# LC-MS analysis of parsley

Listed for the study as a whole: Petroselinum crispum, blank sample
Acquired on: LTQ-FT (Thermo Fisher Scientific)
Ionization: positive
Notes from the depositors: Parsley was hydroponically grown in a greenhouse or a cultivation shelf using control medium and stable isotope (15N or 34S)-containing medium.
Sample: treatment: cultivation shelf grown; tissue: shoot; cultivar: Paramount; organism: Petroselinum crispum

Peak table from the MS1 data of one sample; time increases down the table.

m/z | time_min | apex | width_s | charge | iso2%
781.249 | 44.69 | 1.4e5 | 18 | 1 | 11
695.293 | 44.69 | 7.4e4 | 28 | 1 | -
567.171 | 44.69 | 7.2e4 | 15 | 1 | -
271.060 | 44.69 | 5.2e4 | 15 | 1 | -
409.149 | 44.75 | 6.6e4 | 13 | 1 | -
826.334 | 44.75 | 4.9e4 | 11 | 1 | -
701.396 | 44.75 | 3.9e4 | 13 | 1 | -
853.315 | 44.78 | 9.0e4 | 15 | 1 | 14
249.060 | 44.81 | 7.8e4 | 9 | - | -
508.054 | 44.81 | 4.6e4 | 16 | - | -
552.870 | 44.84 | 1.0e5 | 11 | - | -
681.224 | 44.84 | 1.0e5 | 16 | 1 | -
451.064 | 44.84 | 6.0e4 | 16 | - | -
862.299 | 44.84 | 5.2e4 | 13 | 1 | -
450.197 | 44.84 | 4.9e4 | 16 | - | -
847.193 | 44.84 | 3.9e4 | 15 | 1 | -
879.128 | 44.84 | 3.9e4 | 13 | - | -
614.280 | 44.87 | 6.6e4 | 7 | - | -
552.855 | 44.87 | 6.5e4 | 7 | - | -
377.087 | 44.87 | 6.4e4 | 13 | - | -
1237.311 | 44.87 | 5.6e4 | 13 | - | -
502.595 | 44.87 | 4.6e4 | 20 | - | -
395.097 | 44.87 | 4.3e4 | 18 | - | -
1257.374 | 44.87 | 3.9e4 | 9 | - | -
614.292 | 44.90 | 1.4e5 | 15 | - | -
552.864 | 44.90 | 1.2e5 | 11 | - | -
691.074 | 44.90 | 1.0e5 | 13 | - | -
937.170 | 44.90 | 9.3e4 | 22 | 1 | -
936.163 | 44.90 | 8.7e4 | 21 | - | -
502.607 | 44.90 | 7.9e4 | 18 | - | -
308.105 | 44.90 | 7.6e4 | 9 | - | -
907.210 | 44.90 | 5.5e4 | 24 | - | -
458.166 | 44.90 | 5.4e4 | 25 | - | -
394.908 | 44.90 | 4.8e4 | 21 | - | -
479.103 | 44.90 | 4.2e4 | 16 | - | -
368.581 | 44.90 | 4.0e4 | 22 | - | -
635.255 | 44.93 | 1.1e5 | 17 | 1 | -
1295.352 | 44.93 | 8.1e4 | 19 | 1 | 33
271.081 | 44.93 | 6.1e4 | 7 | - | -
724.230 | 44.93 | 4.4e4 | 23 | 1 | -
